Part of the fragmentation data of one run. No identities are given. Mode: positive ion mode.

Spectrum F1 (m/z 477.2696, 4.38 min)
<masses>247.0889 351.1873 369.1963 405.2483 406.2508 477.2695</masses>
<heights>36 52 44 767 163 999</heights>

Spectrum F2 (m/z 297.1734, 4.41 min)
<masses>110.0631 124.0803 125.0867 136.0811 164.0737 211.1274 212.1315 269.1336 283.1462 285.1617</masses>
<heights>597 909 317 432 429 715 336 370 339 999</heights>

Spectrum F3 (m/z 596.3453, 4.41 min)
<masses>343.1680 344.1751 345.1779 468.2510 469.2573 470.2642 593.3342 594.3377</masses>
<heights>472 999 309 201 189 110 328 178</heights>

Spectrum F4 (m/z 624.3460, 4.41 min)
<masses>299.1422 373.1781 374.1809 464.2213 465.2264 466.2349 467.2386 468.2480 499.2684 591.3185</masses>
<heights>145 999 252 228 296 736 226 139 142 260</heights>

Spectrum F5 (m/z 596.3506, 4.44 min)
<masses>343.1677 344.1746 345.1787 462.2689 468.2503 469.2566 470.2659 471.2686 593.3334 594.3372</masses>
<heights>474 999 394 72 188 180 260 61 305 167</heights>

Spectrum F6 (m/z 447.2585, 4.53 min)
<masses>253.1974 375.2373 376.2411 447.2585</masses>
<heights>40 962 201 999</heights>

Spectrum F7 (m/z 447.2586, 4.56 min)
<masses>375.2377 376.2416 447.2591</masses>
<heights>999 198 890</heights>

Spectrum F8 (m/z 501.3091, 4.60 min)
<masses>98.1006 116.0744 132.0850 134.1001 217.1734 218.1760 245.1683 246.1720 273.1633 462.2677</masses>
<heights>235 180 130 149 499 111 999 199 486 98</heights>

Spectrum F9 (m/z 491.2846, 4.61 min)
<masses>351.1873 369.1951 419.2636 420.2661 491.2847</masses>
<heights>51 39 806 199 999</heights>

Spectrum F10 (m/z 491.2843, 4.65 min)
<masses>351.1833 367.1311 368.1370 369.1972 387.1899 405.1958 419.2642 420.2663 423.2025 491.2849</masses>
<heights>40 154 75 41 39 63 652 153 38 999</heights>

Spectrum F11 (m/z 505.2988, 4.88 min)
<masses>355.2673 356.2699 373.2742 433.2791 434.2822 503.2978 505.3004</masses>
<heights>127 24 38 609 176 28 999</heights>

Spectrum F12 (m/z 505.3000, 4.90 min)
<masses>355.2651 373.2773 433.2794 434.2832 435.2834 503.2968 505.3000</masses>
<heights>86 34 580 151 24 32 999</heights>

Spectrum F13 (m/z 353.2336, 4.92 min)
<masses>105.0753 107.0904 133.1056 145.1044 159.1213 171.1201 200.2042 213.1668 351.2109 353.2308</masses>
<heights>201 172 174 261 174 149 927 207 246 999</heights>

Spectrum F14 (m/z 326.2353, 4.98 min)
<masses>86.1011 93.0736 107.0892 132.1056 133.1049 135.1205 149.1367 159.1190 177.1302 324.2341</masses>
<heights>817 328 335 609 999 481 331 318 296 770</heights>

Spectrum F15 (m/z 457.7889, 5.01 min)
<masses>131.0750 149.0989 159.1196 351.1881 355.2660 389.2526 390.2576 429.2355 431.2658 447.2464</masses>
<heights>60 92 57 56 100 999 132 63 66 114</heights>

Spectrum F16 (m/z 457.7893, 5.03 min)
<masses>147.1212 149.1003 159.1210 355.2655 387.2410 389.2549 390.2530 429.2298 431.2694 447.2469</masses>
<heights>75 157 117 136 91 999 85 74 77 115</heights>

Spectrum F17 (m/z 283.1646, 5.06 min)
<masses>95.0895 133.1063 145.1044 159.1217 206.1181 215.1237 224.1284 233.1339 235.0053 271.1245</masses>
<heights>165 143 146 157 397 674 999 341 145 147</heights>

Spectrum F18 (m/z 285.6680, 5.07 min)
<masses>119.0892 159.1206 187.1100 196.0992 196.1140 200.1186 206.1182 215.1230 224.1285 233.1338</masses>
<heights>120 165 155 113 115 157 450 689 999 316</heights>

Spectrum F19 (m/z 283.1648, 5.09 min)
<masses>105.0745 119.0910 159.1212 187.1102 200.1180 206.1181 215.1233 224.1289 233.1327 235.0022</masses>
<heights>203 177 174 170 184 485 569 999 334 167</heights>

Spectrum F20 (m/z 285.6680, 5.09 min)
<masses>159.1212 187.1103 196.0993 197.1121 200.1171 206.1185 215.1234 224.1288 233.1330 271.1245</masses>
<heights>181 135 127 129 152 343 690 999 336 136</heights>

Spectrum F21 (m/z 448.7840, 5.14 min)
<masses>159.1207 161.1357 355.2658 356.2704 411.2216 429.2326 430.2344 445.2272 446.2828 447.2441</masses>
<heights>116 58 230 57 75 289 80 70 82 999</heights>

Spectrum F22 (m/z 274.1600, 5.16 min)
<masses>95.0905 105.0741 107.0906 133.1043 159.1208 196.0964 206.1169 215.1225 224.1288 233.1336</masses>
<heights>218 207 220 229 300 222 215 735 999 208</heights>

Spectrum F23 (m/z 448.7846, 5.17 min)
<masses>133.1050 159.1212 355.2666 356.2670 373.2760 411.2218 429.2334 430.2354 446.2790 447.2443</masses>
<heights>71 114 231 72 68 78 283 87 112 999</heights>

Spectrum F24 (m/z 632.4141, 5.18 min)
<masses>159.1203 337.2559 355.2652 356.2700 373.2771 429.2330 447.2445 448.2449 465.2529 632.4148</masses>
<heights>53 77 366 87 91 98 386 95 167 999</heights>

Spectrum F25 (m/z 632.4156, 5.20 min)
<masses>355.2664 356.2708 373.2773 429.2323 447.2433 448.2469 465.2533 483.2668 536.2387 632.4145</masses>
<heights>383 132 124 77 351 93 175 81 161 999</heights>

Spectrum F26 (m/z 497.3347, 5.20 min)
<masses>103.0788 131.0748 149.1003 159.1219 189.1311 337.2547 355.2667 435.2475 447.2454 465.2578</masses>
<heights>285 999 500 156 176 141 199 164 165 164</heights>

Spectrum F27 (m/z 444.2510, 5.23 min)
<masses>122.0647 138.0952 140.1110 159.1207 207.1514 216.1080 251.1786 355.2671 429.2351 444.2478</masses>
<heights>165 999 159 164 190 123 380 126 134 179</heights>

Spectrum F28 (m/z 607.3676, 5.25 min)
<masses>166.0901 289.1600 467.2499 485.2589 486.2623 535.3457 536.3508 565.2139 605.3338 607.3677</masses>
<heights>49 36 22 85 18 212 61 27 23 999</heights>

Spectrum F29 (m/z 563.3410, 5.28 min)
<masses>355.2670 429.2303 485.2590 491.3195 492.3228 505.3356 506.3389 560.2897 561.3398 563.3411</masses>
<heights>18 28 32 133 47 50 17 16 74 999</heights>

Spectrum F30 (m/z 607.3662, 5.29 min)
<masses>166.0901 467.2452 468.2199 485.2568 487.2742 535.3483 536.3508 583.2264 605.3519 607.3676</masses>
<heights>69 39 37 163 61 197 47 38 36 999</heights>

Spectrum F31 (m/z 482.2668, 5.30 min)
<masses>158.1007 176.1106 188.1466 245.1666 289.1943 317.1826 335.1917 336.1962 353.2021 354.2040</masses>
<heights>156 438 165 105 415 217 999 159 648 109</heights>

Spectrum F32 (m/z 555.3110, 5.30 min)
<masses>85.0327 130.0540 133.1044 144.1041 147.1202 164.0404 189.1663 333.2077 553.2960 555.3112</masses>
<heights>121 210 74 108 72 73 149 155 83 999</heights>

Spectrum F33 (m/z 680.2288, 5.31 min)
<masses>525.1329 526.1382 527.1337 528.1323 542.1348 543.1422 544.1369 545.1371 649.2081 680.2264</masses>
<heights>918 538 433 350 847 988 565 530 250 999</heights>

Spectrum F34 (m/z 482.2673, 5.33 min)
<masses>86.1010 158.1010 176.1108 188.1467 289.1936 317.1829 335.1923 336.1959 353.2028 354.2056</masses>
<heights>88 124 392 132 329 219 999 159 773 142</heights>

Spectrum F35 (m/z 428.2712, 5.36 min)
<masses>147.1207 159.1214 161.1365 199.1514 245.1568 247.1731 355.2663 356.2697 373.2776 411.2236</masses>
<heights>104 101 122 65 79 75 999 241 208 129</heights>

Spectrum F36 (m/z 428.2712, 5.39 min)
<masses>147.1200 159.1212 199.1505 213.1670 245.1581 247.1720 355.2660 356.2690 373.2753 411.2232</masses>
<heights>76 87 62 85 91 66 999 272 119 142</heights>

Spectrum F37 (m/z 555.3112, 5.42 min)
<masses>85.0328 119.0894 122.0311 130.0900 144.1060 183.0692 189.1671 274.1141 333.2094 555.3110</masses>
<heights>192 54 62 113 115 58 71 59 190 999</heights>

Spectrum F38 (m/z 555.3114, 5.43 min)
<masses>85.0327 119.0896 122.0306 130.0900 144.1052 189.1675 274.1141 333.2078 334.2108 555.3113</masses>
<heights>237 75 72 130 132 86 74 198 63 999</heights>

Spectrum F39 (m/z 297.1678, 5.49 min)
<masses>123.0479 134.0619 153.0737 154.0799 174.0956 191.0636 203.1154 232.1351 249.1039 261.1538</masses>
<heights>999 142 226 482 702 213 826 230 241 128</heights>

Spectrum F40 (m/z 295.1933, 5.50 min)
<masses>123.0483 153.0728 154.0796 174.0944 191.0610 203.1151 215.1232 224.1297 232.1352 233.1343</masses>
<heights>999 169 409 674 193 600 240 376 280 208</heights>

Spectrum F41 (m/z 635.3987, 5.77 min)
<masses>337.2368 536.2347 563.3776 564.3802 565.3834 635.3984</masses>
<heights>8 11 188 62 13 999</heights>

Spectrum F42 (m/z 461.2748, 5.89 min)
<masses>85.0333 105.0737 145.1045 149.0998 161.1363 189.1299 425.2641 458.3501 459.3467 461.2720</masses>
<heights>91 87 86 338 93 101 103 163 999 471</heights>

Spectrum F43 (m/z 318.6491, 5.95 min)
<masses>147.1205 159.1205 204.0018 222.0099 238.0394 240.0216 246.0096 256.0520 264.0220 282.0329</masses>
<heights>206 267 637 999 223 434 192 205 322 747</heights>

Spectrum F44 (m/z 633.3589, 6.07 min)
<masses>85.0327 130.0897 144.1053 374.2251 411.2605 536.2340 537.2379 563.3769 564.3820 633.3579</masses>
<heights>135 83 61 85 64 385 80 163 52 999</heights>

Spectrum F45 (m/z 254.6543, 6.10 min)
<masses>93.0738 95.0901 105.0740 107.0897 130.0505 170.0806 177.0877 184.0973 197.1058 225.1357</masses>
<heights>579 478 524 693 484 582 579 510 442 999</heights>

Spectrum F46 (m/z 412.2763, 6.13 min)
<masses>119.0900 135.1216 147.1208 149.1364 161.1362 175.1515 215.1839 247.1737 357.2820 358.2850</masses>
<heights>99 112 135 126 150 106 150 130 999 216</heights>

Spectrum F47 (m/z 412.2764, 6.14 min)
<masses>109.1051 135.1211 147.1215 149.1369 161.1365 175.1524 215.1832 247.1725 357.2816 358.2851</masses>
<heights>117 140 126 159 180 126 148 112 999 235</heights>

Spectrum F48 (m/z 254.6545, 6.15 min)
<masses>81.0731 93.0748 95.0901 105.0744 107.0896 170.0822 177.0900 203.0629 217.0781 225.1349</masses>
<heights>509 589 574 626 999 674 525 521 735 956</heights>

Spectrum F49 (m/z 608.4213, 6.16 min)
<masses>247.1738 357.2815 358.2850 431.2484 432.2515 447.2455 449.2595 450.2633 467.2700 468.2748</masses>
<heights>43 999 265 160 44 132 438 137 198 65</heights>

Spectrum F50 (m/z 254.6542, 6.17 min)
<masses>91.0583 93.0742 95.0895 105.0734 107.0892 109.1054 119.0894 170.0818 217.0785 225.1357</masses>
<heights>577 692 823 589 970 650 548 875 547 999</heights>

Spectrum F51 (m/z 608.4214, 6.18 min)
<masses>339.2706 357.2812 358.2843 431.2485 432.2542 447.2446 449.2595 450.2635 467.2689 468.2735</masses>
<heights>56 999 294 141 54 143 393 125 210 61</heights>

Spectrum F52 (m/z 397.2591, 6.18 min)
<masses>85.0332 95.0895 109.1055 133.1041 135.1199 175.1499 201.1680 357.2823 358.2844 397.2588</masses>
<heights>98 61 50 75 64 54 73 185 73 999</heights>

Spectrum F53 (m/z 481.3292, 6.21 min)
<masses>306.2818 307.2842 335.1917 353.2045 397.2722 432.2502 437.2669 438.2701 450.2574 481.3299</masses>
<heights>348 128 75 51 81 52 138 42 50 999</heights>

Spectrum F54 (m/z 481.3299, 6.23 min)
<masses>149.1001 184.0770 306.2811 307.2862 335.1911 353.2018 397.2720 437.2655 450.2628 481.3302</masses>
<heights>37 40 213 106 59 39 61 85 47 999</heights>

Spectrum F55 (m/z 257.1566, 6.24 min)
<masses>93.0740 105.0735 107.0894 109.1053 121.1050 170.0808 177.0891 184.0963 197.1032 225.1348</masses>
<heights>428 371 671 368 375 641 379 456 402 999</heights>

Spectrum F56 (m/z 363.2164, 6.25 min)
<masses>137.0639 149.1395 159.1239 161.1344 163.1170 179.1099 353.1666 361.2465 363.2166</masses>
<heights>155 41 42 40 40 39 39 55 999</heights>

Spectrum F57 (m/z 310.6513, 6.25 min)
<masses>147.1195 202.0211 220.0318 222.0476 230.0153 238.0419 240.0579 248.0259 266.0356 284.0472</masses>
<heights>144 146 311 196 178 399 373 450 999 191</heights>

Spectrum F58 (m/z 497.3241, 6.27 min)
<masses>184.0766 333.2446 353.2033 367.2182 449.2554 461.2917 479.3108 494.3271 495.3063 497.3242</masses>
<heights>290 85 65 109 48 51 74 69 158 999</heights>

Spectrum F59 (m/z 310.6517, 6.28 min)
<masses>202.0200 204.0366 220.0314 222.0479 230.0156 238.0411 240.0573 248.0266 266.0368 284.0459</masses>
<heights>148 159 262 174 115 468 283 450 999 130</heights>

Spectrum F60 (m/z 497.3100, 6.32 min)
<masses>131.0741 184.0761 353.2020 367.2167 385.2273 461.2942 461.7931 462.2942 495.3087 497.3130</masses>
<heights>69 200 71 128 80 260 158 67 202 999</heights>

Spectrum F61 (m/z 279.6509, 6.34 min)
<masses>86.1008 95.0900 104.1109 125.0039 154.9470 172.9560 180.9614 184.0760 190.9660 240.1029</masses>
<heights>221 186 257 589 388 257 220 999 255 326</heights>

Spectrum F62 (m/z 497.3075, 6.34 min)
<masses>131.0745 184.0776 333.2432 335.1932 367.2170 461.2914 461.7933 462.2811 495.3081 497.3100</masses>
<heights>89 150 89 62 135 301 144 68 266 999</heights>

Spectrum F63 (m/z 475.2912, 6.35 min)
<masses>149.0992 306.2820 337.2800 413.2342 431.2488 439.2827 439.7794 449.2593 467.2715 475.2892</masses>
<heights>151 425 299 141 223 273 142 236 147 999</heights>

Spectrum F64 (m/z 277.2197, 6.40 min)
<masses>86.1002 93.0741 104.1100 112.9959 125.0039 154.9463 180.9613 184.0769 198.9717 225.1382</masses>
<heights>306 244 626 257 496 357 235 999 395 227</heights>

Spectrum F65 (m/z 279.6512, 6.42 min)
<masses>104.1115 112.9952 125.0034 131.0056 154.9451 172.9565 180.9601 184.0773 198.9723 216.9825</masses>
<heights>396 190 269 208 192 192 214 999 243 259</heights>

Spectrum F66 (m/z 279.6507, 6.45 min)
<masses>104.1107 112.9948 125.0037 136.9350 154.9459 172.9555 180.9604 184.0768 198.9714 216.9816</masses>
<heights>519 201 336 262 234 199 198 999 314 349</heights>

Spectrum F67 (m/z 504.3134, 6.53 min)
<masses>131.0735 184.0770 230.1192 449.2641 467.2694 468.3000 468.8033 501.3575 502.3561 504.3107</masses>
<heights>73 60 60 98 60 299 218 118 76 999</heights>

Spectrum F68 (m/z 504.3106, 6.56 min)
<masses>131.0747 201.1017 230.1199 259.1406 468.3002 468.8047 469.3015 501.3595 502.3565 504.3118</masses>
<heights>104 36 62 28 273 199 65 64 68 999</heights>

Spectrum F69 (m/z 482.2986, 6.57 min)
<masses>131.0747 149.1004 184.0759 230.1234 308.2977 309.3009 446.2869 446.7915 447.2887 482.2984</masses>
<heights>117 68 66 37 349 82 216 137 39 999</heights>

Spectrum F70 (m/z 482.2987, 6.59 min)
<masses>131.0749 189.1304 201.1003 308.2980 309.2986 446.2899 446.7915 463.2864 479.3110 482.2983</masses>
<heights>49 40 49 402 81 195 147 40 52 999</heights>

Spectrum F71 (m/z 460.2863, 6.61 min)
<masses>81.0734 145.1059 147.1212 149.1003 149.1356 151.0794 175.1181 189.1331 191.1098 460.2852</masses>
<heights>109 105 111 444 101 658 100 198 215 999</heights>

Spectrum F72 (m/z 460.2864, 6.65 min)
<masses>149.0998 151.0806 159.1203 165.0930 175.1162 189.1310 191.1099 203.1461 205.1254 460.2883</masses>
<heights>681 637 120 93 174 395 267 94 169 999</heights>

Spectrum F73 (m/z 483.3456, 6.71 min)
<masses>135.1200 149.1376 184.0754 308.2987 309.3029 333.2417 339.2881 446.2847 481.3297 483.3456</masses>
<heights>10 8 8 19 9 12 9 8 132 999</heights>

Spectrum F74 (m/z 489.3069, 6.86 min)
<masses>147.1200 151.0839 181.0825 201.0996 453.2946 453.7976 460.3067 486.3660 487.3775 489.3069</masses>
<heights>26 21 21 21 105 48 28 74 222 999</heights>

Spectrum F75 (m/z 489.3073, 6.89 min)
<masses>107.0886 117.0950 375.1989 437.1894 453.2961 453.7993 460.3093 486.3651 487.3752 489.3063</masses>
<heights>19 19 30 17 41 33 27 67 137 999</heights>

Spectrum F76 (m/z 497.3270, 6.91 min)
<masses>86.1019 104.1111 125.0041 184.0767 185.0803 478.3349 495.3074 497.3254</masses>
<heights>32 149 31 593 42 29 104 999</heights>

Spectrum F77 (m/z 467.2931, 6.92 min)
<masses>149.0987 150.1053 189.1309 292.3068 337.2136 355.2182 427.2867 438.2907 465.2965 467.2957</masses>
<heights>164 33 105 36 50 39 88 36 176 999</heights>

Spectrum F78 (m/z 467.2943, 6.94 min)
<masses>109.1044 149.1010 150.1034 189.1306 292.3037 355.2130 427.2853 431.2832 465.3033 467.2955</masses>
<heights>34 143 44 78 37 41 60 44 144 999</heights>

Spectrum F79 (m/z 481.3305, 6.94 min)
<masses>104.1096 125.0058 165.0940 181.0304 184.0764 187.0404 293.2769 317.2469 479.3109 481.3310</masses>
<heights>77 23 30 21 85 32 21 74 16 999</heights>

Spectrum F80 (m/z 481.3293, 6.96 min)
<masses>104.1119 125.0042 165.0929 184.0772 187.0423 189.1305 224.0956 317.2476 479.2856 481.3307</masses>
<heights>55 28 27 76 36 17 22 65 24 999</heights>

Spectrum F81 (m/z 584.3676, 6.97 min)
<masses>103.0787 117.0933 131.0748 230.1193 259.1406 548.3558 548.8587 549.3571 549.8610 584.3671</masses>
<heights>38 20 132 23 25 241 219 62 39 999</heights>

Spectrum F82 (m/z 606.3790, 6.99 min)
<masses>131.0743 199.0225 230.1181 259.1442 570.3682 570.8691 571.3712 603.3931 604.3884 606.3787</masses>
<heights>153 21 21 30 282 163 59 33 26 999</heights>

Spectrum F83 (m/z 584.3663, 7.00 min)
<masses>117.0946 131.0743 201.1001 230.1185 259.1392 548.3552 548.8563 549.3588 549.8620 584.3665</masses>
<heights>15 111 23 25 18 276 164 65 18 999</heights>

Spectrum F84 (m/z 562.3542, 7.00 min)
<masses>103.0795 131.0735 230.1210 353.2483 526.3430 526.8438 527.3519 527.8427 559.3519 562.3527</masses>
<heights>34 146 27 21 265 205 66 22 25 999</heights>

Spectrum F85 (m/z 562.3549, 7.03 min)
<masses>117.0944 131.0734 201.0991 230.1203 429.2996 526.3415 526.8443 527.3474 559.3601 562.3536</masses>
<heights>19 100 34 17 18 210 131 58 23 999</heights>

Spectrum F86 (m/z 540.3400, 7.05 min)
<masses>103.0446 117.0940 131.0740 175.1366 230.1175 504.3296 504.8313 505.3322 511.3420 540.3405</masses>
<heights>15 23 34 17 18 130 106 38 22 999</heights>

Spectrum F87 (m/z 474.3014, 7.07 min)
<masses>131.0744 165.0974 194.1074 201.0093 201.1010 230.1180 438.2903 438.7940 439.2923 474.3024</masses>
<heights>37 44 25 27 33 45 381 185 51 999</heights>

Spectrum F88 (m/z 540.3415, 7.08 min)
<masses>117.0947 131.0749 175.1403 419.2282 504.3315 504.8315 505.3335 511.3361 511.8423 540.3408</masses>
<heights>22 25 10 11 72 29 19 24 21 999</heights>

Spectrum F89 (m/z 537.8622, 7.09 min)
<masses>115.0802 117.0940 131.0741 184.0755 259.1411 419.2238 504.3297 504.8290 511.3394 535.3054</masses>
<heights>269 574 445 252 243 282 999 610 702 344</heights>

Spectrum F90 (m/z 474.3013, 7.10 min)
<masses>131.0756 165.0937 181.0834 201.0995 230.1216 259.1379 438.2918 438.7901 439.2939 474.3006</masses>
<heights>25 35 23 33 38 24 301 124 56 999</heights>

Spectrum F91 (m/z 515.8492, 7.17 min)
<masses>107.0901 117.0936 274.1504 331.2224 482.3105 482.8133 489.3234 491.2859 513.3307 513.3588</masses>
<heights>315 469 395 305 999 523 408 292 511 697</heights>

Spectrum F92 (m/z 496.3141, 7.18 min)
<masses>117.0595 124.0453 184.0723 223.0883 389.2145 447.2647 460.3035 467.3165 494.3690 496.3143</masses>
<heights>19 18 18 16 28 20 15 50 15 999</heights>

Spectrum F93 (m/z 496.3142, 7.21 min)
<masses>135.1200 184.0759 331.1809 389.2151 447.2509 460.3009 467.3068 467.8099 493.2910 496.3140</masses>
<heights>20 44 20 42 25 29 42 18 17 999</heights>

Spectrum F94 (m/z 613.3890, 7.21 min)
<masses>103.0805 117.0940 131.0738 132.0753 230.1204 577.3754 577.8810 578.3801 610.3701 613.3888</masses>
<heights>33 11 133 15 16 203 139 64 13 999</heights>

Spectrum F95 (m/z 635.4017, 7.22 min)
<masses>131.0739 339.2240 353.2010 357.2332 358.2377 375.2434 599.3897 599.8929 600.3953 635.4007</masses>
<heights>107 170 56 281 30 144 166 145 64 999</heights>

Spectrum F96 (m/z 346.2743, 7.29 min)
<masses>109.1077 123.0832 133.1053 151.0790 162.9965 346.2769</masses>
<heights>59 66 55 91 61 999</heights>

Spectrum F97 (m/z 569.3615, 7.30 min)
<masses>117.0952 131.0742 175.1369 361.1845 419.2328 533.3459 533.8544 540.3570 540.8599 569.3619</masses>
<heights>31 25 15 16 11 44 36 24 11 999</heights>

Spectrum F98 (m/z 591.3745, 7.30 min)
<masses>117.0955 131.0734 151.0789 175.1363 555.3645 555.8670 556.3705 562.3698 562.8750 591.3742</masses>
<heights>25 22 36 17 59 27 20 23 21 999</heights>

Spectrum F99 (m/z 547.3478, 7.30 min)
<masses>117.0948 131.0744 175.1347 505.3237 511.3375 511.8376 512.3439 518.3430 518.8502 547.3484</masses>
<heights>25 29 13 14 69 49 22 19 19 999</heights>

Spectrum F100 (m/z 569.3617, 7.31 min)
<masses>117.0941 131.0740 175.1375 361.1831 419.2243 533.3522 533.8585 540.3584 540.8623 569.3608</masses>
<heights>27 19 17 20 14 41 26 25 14 999</heights>

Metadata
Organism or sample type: Mus musculus
Mass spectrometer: impact
Study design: Fecal metabolomics of mice infected with Trypanosoma cruzi (Chagas disease model) compared with uninfected mice. Feces were collected repeatedly from before infection up to 90 days post-infection.
Health: Chagas disease (infected)
Extract: 50% methanol
Method: LC-MS C18 positive ESI, maXis Impact
Infection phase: post
Material: feces
Latitude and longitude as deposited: 32.84 N, 117.26 W
Time: day 14 post-infection
Treatment: Trypanosoma cruzi infection (CL+Luc)
Repository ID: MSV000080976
